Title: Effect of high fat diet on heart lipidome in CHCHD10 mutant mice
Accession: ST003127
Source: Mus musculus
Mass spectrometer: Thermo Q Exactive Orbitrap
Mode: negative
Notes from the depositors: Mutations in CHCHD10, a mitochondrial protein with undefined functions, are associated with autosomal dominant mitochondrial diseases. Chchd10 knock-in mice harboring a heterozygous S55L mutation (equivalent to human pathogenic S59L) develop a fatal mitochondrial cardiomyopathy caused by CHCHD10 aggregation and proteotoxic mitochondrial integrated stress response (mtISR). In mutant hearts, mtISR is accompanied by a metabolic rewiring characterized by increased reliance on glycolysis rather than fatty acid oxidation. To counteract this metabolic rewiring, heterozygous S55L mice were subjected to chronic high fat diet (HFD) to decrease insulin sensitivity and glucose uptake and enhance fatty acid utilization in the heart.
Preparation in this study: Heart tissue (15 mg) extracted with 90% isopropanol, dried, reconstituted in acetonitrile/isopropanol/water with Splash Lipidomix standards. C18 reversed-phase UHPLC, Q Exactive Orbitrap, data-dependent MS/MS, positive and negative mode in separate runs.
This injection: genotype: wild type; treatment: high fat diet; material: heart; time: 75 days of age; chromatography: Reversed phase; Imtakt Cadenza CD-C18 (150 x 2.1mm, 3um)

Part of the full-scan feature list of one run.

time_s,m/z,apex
611,442.1672,1.8e5
611,355.1589,1.5e5
611,374.1328,1.3e5
611,510.1546,1.2e5
611,594.3970,9.5e4
611,339.2102,8.3e4
612,336.8592,6.8e4
612,1023.2263,6.4e4
613,255.2334,2.4e5
620,650.9508,6.5e4
621,231.9319,3.0e5
621,459.1296,8.5e4
621,423.3277,8.0e4
621,457.1289,6.4e4
622,265.1483,1.9e5
622,365.2256,1.7e5
622,646.4283,1.7e5
622,573.1101,1.5e5
622,366.2269,1.3e5
622,442.0908,9.4e4
622,627.4762,9.3e4
622,590.1005,8.4e4
622,809.3619,7.6e4
622,544.1073,7.3e4
622,427.1794,7.3e4
622,391.2253,7.3e4
622,708.4280,6.8e4
623,339.2002,6.8e5
623,297.1533,3.8e5
623,468.1826,3.7e5
623,293.1763,3.4e5
623,381.1744,2.0e5
623,472.1770,1.7e5
623,536.1702,1.6e5
623,400.1482,1.5e5
623,429.1797,1.2e5
623,486.2293,1.1e5
623,634.8825,9.1e4
623,473.2835,8.9e4
623,221.1550,7.1e4
623,417.2246,6.7e4
623,379.1567,6.1e4
623,248.9608,6.0e4
624,236.1058,9.6e4
624,441.2075,8.1e4
624,662.4233,6.8e4
626,518.3622,1.5e5
627,560.3343,2.4e5
627,947.5051,1.1e5
627,628.3218,8.6e4
627,656.3963,7.3e4
628,635.4119,7.1e4
629,577.3253,8.2e4
631,925.5233,4.1e5
639,865.5051,1.4e5
639,971.5082,8.6e4
645,494.3630,6.5e4
649,307.2649,6.6e4
650,579.3615,2.3e5
650,951.5390,1.8e5
650,589.3905,1.7e5
651,925.5236,6.5e5
651,543.3847,1.1e5
653,605.3774,5.7e5
653,615.4060,4.6e5
653,569.4004,2.6e5
654,947.5054,1.5e5
654,683.3936,1.2e5
654,729.3840,6.2e4
655,618.3808,8.6e4
656,644.3965,8.1e4
665,841.5052,1.2e5
673,951.5397,1.9e5
674,624.4264,6.5e4
675,658.4126,2.8e5
675,605.4076,1.3e5
675,926.5274,1.3e5
675,631.3935,7.9e4
675,641.4221,6.3e4
688,817.5046,3.6e5
689,945.4896,5.1e5
689,764.5521,1.4e5
690,1013.4775,1.3e5
690,1030.4670,1.1e5
690,961.4636,6.2e4
698,443.2484,1.4e5
712,899.5319,1.6e5
713,679.4144,6.3e4
717,793.5047,3.0e5
717,867.5206,1.1e5
717,876.4822,6.4e4
718,854.5000,4.4e5
720,604.4632,6.4e4
722,949.5239,9.5e4
729,880.5164,1.1e5
734,905.5218,9.5e4
738,769.5046,7.7e5
739,837.4924,9.9e4
742,632.3968,9.3e4
749,843.5207,7.2e4
752,852.4818,9.8e4
754,830.5001,6.8e5
757,872.5470,2.8e5
760,869.5360,7.4e4
761,474.1926,8.7e4
761,444.1065,8.7e4
761,634.8825,7.2e4
761,368.2425,6.8e4
762,293.1764,2.3e5
762,470.1985,1.4e5
762,402.1640,8.6e4
762,538.1860,8.0e4
762,367.2413,6.9e4
762,236.1058,6.5e4
763,283.2647,2.2e5
763,949.5082,1.7e5
763,297.1534,1.5e5
763,856.5150,1.5e5
763,383.1901,8.7e4
763,265.1484,6.8e4
763,473.2833,6.7e4
766,618.4784,1.3e5
766,817.5046,1.1e5
772,1370.7825,6.8e4
773,795.5202,9.6e4
777,266.9688,8.9e4
779,806.5003,1.8e5
782,990.5503,1.4e5
783,939.5529,8.6e4
785,819.5204,3.4e5
788,857.5206,5.6e5
788,717.4731,6.1e4
789,925.5230,2.4e5
793,660.4279,3.8e5
793,1167.7033,1.3e5
793,798.5310,9.5e4
793,643.4377,7.6e4
794,848.5467,6.1e5
794,633.4088,1.1e5
795,916.5344,9.6e4
795,865.5372,6.3e4
796,634.4120,5.7e5
796,607.3931,1.5e5
798,617.4218,1.1e5
798,907.5379,1.0e5
800,1151.7085,2.6e5
800,743.4887,7.0e4
801,645.5115,6.4e4
803,784.4941,6.4e5
803,852.4820,9.8e4
804,793.5044,8.3e4
808,856.5155,8.9e4
810,951.5385,1.1e5
811,891.5210,6.7e4
812,822.5312,7.4e5
812,839.5205,8.3e4
814,974.5200,7.0e4
815,890.5190,1.3e5
817,1474.8292,9.5e4
817,1177.7227,8.8e4
818,795.5193,4.2e5
818,652.4567,7.9e4
820,915.5518,2.7e5
820,892.5333,1.4e5
820,888.5331,9.9e4
820,904.5118,8.3e4
820,1051.5246,6.0e4
820,950.5342,6.0e4
821,966.5488,4.4e5
821,1034.5361,1.4e5
821,983.5385,1.2e5
821,841.5359,8.7e4
821,1000.5331,8.0e4
824,851.5627,8.9e4
824,557.4578,8.1e4
826,969.5329,1.1e5
826,986.5252,6.4e4
827,821.5356,8.1e4
828,949.5071,2.8e5
828,837.4903,2.5e5
828,745.5036,1.4e5
828,966.4965,1.3e5
828,854.4809,1.1e5
829,924.5772,3.2e5
829,1017.4947,9.1e4
829,905.4778,9.0e4
829,902.4987,6.6e4
830,834.5090,4.6e5
830,992.5629,6.0e4
832,719.5356,4.4e5
832,787.5237,8.0e4
832,788.5250,7.0e4
832,736.5257,6.2e4
834,722.4990,7.0e4
835,916.5324,2.2e5
835,743.4897,6.2e4
836,984.5207,8.8e4
836,975.5200,7.4e4
838,907.5360,5.5e5
842,760.4934,3.0e5
842,839.5065,2.1e5
842,856.4963,1.1e5
844,907.4950,6.8e4
846,896.4686,6.1e4
847,588.4670,2.2e5
847,828.4810,1.4e5
847,723.4614,1.1e5
847,891.4789,6.1e4
848,1027.5249,2.4e5
848,813.5387,1.5e5
848,949.5064,1.2e5
848,1095.5123,9.7e4
848,1140.4959,7.5e4
850,1011.5405,4.5e5
850,798.5291,4.4e5
850,1078.5231,2.1e5
850,1026.5081,1.8e5
850,1000.5036,1.2e5
850,1089.4876,1.0e5
850,995.5257,9.6e4
850,977.5295,6.8e4
850,762.5410,6.5e4
851,934.5195,1.2e5
852,815.5436,2.9e5
852,990.5410,8.4e4
852,1134.4787,6.7e4
852,1016.6439,6.2e4
852,309.1704,6.0e4
853,944.5540,7.8e5
853,874.4906,3.0e5
853,235.9259,1.8e5
853,786.5065,1.3e5
853,221.1540,8.9e4
854,1004.5188,4.4e5
854,1079.5352,3.4e5
854,1061.4938,2.6e5
854,1065.4872,1.9e5
854,800.5370,7.5e4
855,958.5222,4.6e5
855,932.5199,3.3e5
855,1023.4931,1.7e5
855,1088.4784,1.4e5
855,748.5120,8.7e4
855,1576.1096,7.8e4
856,926.5319,5.6e5
856,1020.4908,3.2e5
856,218.6423,2.4e5
856,875.4926,2.0e5
856,994.5208,1.7e5
856,1133.4748,1.2e5
856,1015.6398,1.1e5
856,918.5874,9.3e4
856,1019.4942,8.9e4
856,218.8934,8.3e4
856,218.5197,8.0e4
856,690.0048,8.0e4
858,814.5376,5.5e5
858,1090.4804,1.1e5
858,873.8762,9.3e4
858,473.2818,7.0e4
859,945.5568,2.4e5
859,1072.5045,1.7e5
859,918.5476,1.3e5
859,988.5398,1.2e5
859,236.1048,1.1e5
860,959.5363,7.1e5
860,976.5292,1.2e5
860,294.1786,8.5e4
860,1095.5094,7.8e4
860,835.5252,6.9e4
861,632.4925,1.2e5
861,796.5201,8.7e4
861,854.4963,7.5e4
861,218.7678,7.3e4
861,650.9488,6.9e4
861,1017.4931,6.7e4
861,1091.4812,6.3e4
862,734.4762,3.1e5
863,950.5132,6.9e4
865,795.5163,2.0e5
865,957.4410,1.0e5
865,948.4956,6.2e4
866,987.4770,1.5e5
866,853.5798,9.5e4
867,793.5023,4.6e5
867,993.4938,2.6e5
867,1010.4813,1.1e5
867,745.5041,8.7e4
867,977.4765,6.7e4
867,1025.4285,6.6e4
867,1055.4605,6.0e4
867,946.4834,6.0e4
868,762.5062,5.5e5
868,942.4959,4.0e5
868,878.4961,2.6e5
868,736.4928,1.7e5
868,915.4779,1.2e5
868,831.5013,7.4e4
868,998.4483,7.0e4
868,1009.4734,6.9e4
869,634.8817,7.2e4
869,956.4384,6.6e4
870,794.5063,1.9e5
870,895.4843,8.0e4
872,768.4977,1.6e5
872,1087.4959,1.5e5
872,1165.7209,8.2e4
872,248.9216,7.4e4
872,1104.4826,6.9e4
873,967.4956,1.6e5
873,1035.4838,1.2e5
873,864.5760,6.7e4
874,968.5120,5.7e5
874,1019.5094,4.4e5
874,983.4592,1.9e5
874,1003.4934,1.4e5
874,982.4531,1.2e5
874,557.4574,9.7e4
874,1028.4599,8.4e4
875,821.5343,2.9e5
875,828.4807,2.7e5
875,941.4898,2.0e5
875,1036.4979,1.8e5
875,1013.4928,1.7e5
875,1272.7508,1.3e5
875,1081.4814,1.3e5
875,220.8859,8.6e4
875,1024.4634,7.5e4
876,1197.7488,1.6e5
876,916.5327,1.5e5
876,845.4706,1.0e5
876,1050.4387,9.6e4
876,843.5204,7.8e4
877,806.5349,1.2e5
877,954.5322,6.8e4
879,924.5766,3.4e5
879,1271.7479,2.3e5
879,797.5347,1.8e5
879,836.5234,1.4e5
879,896.4667,6.7e4
880,842.5151,1.3e5
881,909.5523,5.8e5
881,791.5178,7.6e4
882,249.9781,4.2e5
882,235.9261,2.4e5
882,446.3766,2.3e5
882,239.9493,8.4e4
882,266.9683,6.8e4
882,977.5392,6.3e4
886,853.5352,6.2e4
887,782.4985,3.7e5
888,904.5331,1.4e5
888,918.4973,1.4e5
888,748.5137,1.3e5
889,901.5074,5.3e5
889,693.4713,1.0e5
889,969.4926,1.0e5
889,735.4612,6.1e4
890,968.5632,1.5e5
890,1004.5276,1.2e5
890,911.5569,1.0e5
890,1038.4995,8.9e4
890,917.5688,7.7e4
890,1109.4724,7.3e4
890,1071.5107,6.7e4
891,1002.5089,1.3e5
891,976.5040,9.9e4
891,818.5381,6.3e4
893,935.5364,5.7e5
893,1055.5369,2.1e5
893,791.5415,2.0e5
893,1064.4788,1.1e5
893,1041.4870,1.1e5
893,1000.4928,8.2e4
893,212.7682,6.2e4
893,212.8940,6.1e4
894,986.5350,7.2e5
894,1054.5239,1.6e5
894,1048.5063,1.4e5
894,970.5219,1.4e5
894,991.6392,8.0e4
894,1005.5273,6.1e4
895,980.5180,3.2e5
895,1003.5231,2.0e5
895,964.5401,1.2e5
896,902.5306,4.2e5
896,790.5386,3.6e5
896,934.5220,3.3e5
896,996.4899,2.6e5
896,908.5183,2.4e5
896,212.6430,1.6e5
896,695.4655,1.6e5
896,720.4908,9.4e4
896,1056.5397,7.3e4
897,864.5736,1.8e5
897,995.5054,1.3e5
897,988.5434,1.3e5
897,944.5111,9.8e4
897,1266.9835,9.3e4
897,1065.4865,9.2e4
